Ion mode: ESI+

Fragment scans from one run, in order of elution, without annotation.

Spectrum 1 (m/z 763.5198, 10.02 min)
101.071,100;761.459,10;760.531,10;706.820,9;415.947,8;761.850,8;474.313,7;555.343,7;632.987,7;707.142,7

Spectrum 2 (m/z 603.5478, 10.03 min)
603.543,100;601.434,15;99.088,7;600.507,6;601.030,6;366.313,5;311.081,4;416.266,4;430.291,4;560.307,4

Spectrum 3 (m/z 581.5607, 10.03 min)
282.278,100;581.565,61;325.323,59;326.311,35;343.331,32;88.079,19;327.309,18;579.552,15;344.348,14;563.547,10

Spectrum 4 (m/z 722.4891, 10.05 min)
685.437,100;686.436,29;663.453,19;720.823,17;664.456,11;495.267,9;719.005,8;607.390,7;719.504,6;719.412,6

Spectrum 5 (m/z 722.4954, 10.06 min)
685.436,100;686.443,24;663.453,14;720.820,13;495.270,9;607.394,8;551.327,7;718.996,6;664.461,6;383.143,6

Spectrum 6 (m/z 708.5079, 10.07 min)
706.483,100;706.147,71;706.818,70;708.506,12;663.454,9;705.479,9;705.792,5;495.265,4;706.714,4;607.386,4

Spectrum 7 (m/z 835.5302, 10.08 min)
173.077,100;833.229,22;833.557,18;833.895,16;797.052,14;685.435,11;832.898,11;268.182,7;670.948,7;336.973,7

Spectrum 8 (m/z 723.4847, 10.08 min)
685.438,100;686.437,34;721.161,14;721.492,12;663.455,11;687.442,11;664.455,8;495.260,8;720.826,7;551.326,6

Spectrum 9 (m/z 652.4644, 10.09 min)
652.463,100;649.978,26;649.435,25;482.821,21;650.488,20;467.314,20;648.959,18;404.252,16;445.323,15;108.089,14

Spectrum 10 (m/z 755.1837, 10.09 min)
755.183,100;685.451,27;751.517,20;283.120,16;752.525,16;408.272,15;417.243,14;753.275,14;438.793,13;612.934,13

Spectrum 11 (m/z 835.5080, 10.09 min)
173.078,100;833.574,16;833.230,11;832.552,11;832.888,11;833.906,9;424.285,8;831.572,7;583.904,7;784.910,7

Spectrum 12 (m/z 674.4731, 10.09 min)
674.478,100;663.146,18;606.168,16;532.022,14;654.006,14;672.581,14;213.078,14;231.063,14;482.305,14;526.675,14

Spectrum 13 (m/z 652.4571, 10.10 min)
652.460,100;649.445,22;650.478,22;460.314,17;487.068,15;648.943,15;313.185,15;264.174,14;649.796,14;511.324,13

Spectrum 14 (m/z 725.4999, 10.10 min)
685.435,100;686.437,41;687.445,12;663.452,8;725.490,7;495.276,6;383.139,6;551.332,5;439.203,5;607.395,5

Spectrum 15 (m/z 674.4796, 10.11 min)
674.481,100;671.197,21;672.507,19;672.009,16;243.160,11;323.257,11;351.192,11;390.253,11;438.272,11;592.588,11

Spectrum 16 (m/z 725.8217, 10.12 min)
685.436,100;686.438,42;687.449,14;551.326,9;725.830,6;552.335,6;495.262,5;722.507,4;724.176,4;439.192,4

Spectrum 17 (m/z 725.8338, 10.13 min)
685.433,100;686.438,36;725.831,30;663.443,12;723.707,6;706.476,6;495.264,6;723.585,6;664.443,6;551.327,5

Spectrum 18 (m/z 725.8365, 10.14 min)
685.436,100;686.440,57;725.846,20;663.468,11;723.502,10;724.162,8;687.451,7;722.512,6;186.112,6;495.274,5

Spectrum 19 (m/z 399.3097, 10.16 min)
399.309,100;397.295,12;115.963,3;377.992,3;313.960,3;224.193,3;397.194,3;353.184,3;177.114,3;211.060,2

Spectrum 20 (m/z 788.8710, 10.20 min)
788.873,100;244.163,34;786.622,32;786.682,30;714.513,28;470.017,27;696.168,24;492.694,24;570.041,24;532.385,22

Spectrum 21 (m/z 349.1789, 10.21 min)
95.087,100;240.096,66;151.097,63;223.085,63;158.965,61;347.131,61;313.107,56;283.119,54;133.975,51;347.000,51

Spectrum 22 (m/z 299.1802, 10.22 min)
299.183,100;253.168,11;82.948,8;113.022,7;224.132,6;241.147,6;154.086,6;129.984,6;90.975,5;283.171,5

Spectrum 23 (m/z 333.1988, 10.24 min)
333.198,100;235.094,12;267.142,12;142.980,9;206.937,9;153.060,9;315.187,9;223.090,7;278.108,7;197.074,7

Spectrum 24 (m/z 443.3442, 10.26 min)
441.321,100;441.199,66;133.981,58;101.084,46;205.983,39;193.086,38;405.273,38;264.066,37;290.983,37;441.365,37

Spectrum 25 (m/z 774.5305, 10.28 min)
774.523,100;235.107,36;772.027,34;737.493,33;273.191,31;623.450,30;771.135,30;772.214,30;435.287,29;123.049,29

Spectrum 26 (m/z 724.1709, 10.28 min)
685.433,100;686.434,55;720.986,34;685.477,28;721.582,27;724.169,27;685.390,26;661.438,26;721.043,25;720.482,24

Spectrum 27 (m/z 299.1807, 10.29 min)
299.183,100;297.126,10;137.051,8;117.961,6;137.097,6;282.271,6;129.984,6;213.117,5;297.235,5;162.039,5

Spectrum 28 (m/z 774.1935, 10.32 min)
774.190,100;770.638,54;771.607,43;772.184,27;772.216,27;758.045,25;771.779,24;772.535,23;204.154,21;685.704,21

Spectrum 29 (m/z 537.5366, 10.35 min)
282.280,100;537.540,79;299.305,26;281.296,22;283.286,16;251.125,8;203.052,7;300.314,6;489.815,5;497.011,5

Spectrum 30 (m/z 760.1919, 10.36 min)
760.195,100;757.513,27;756.864,24;229.037,16;758.034,16;513.338,15;238.819,15;735.149,15;690.986,14;758.590,13
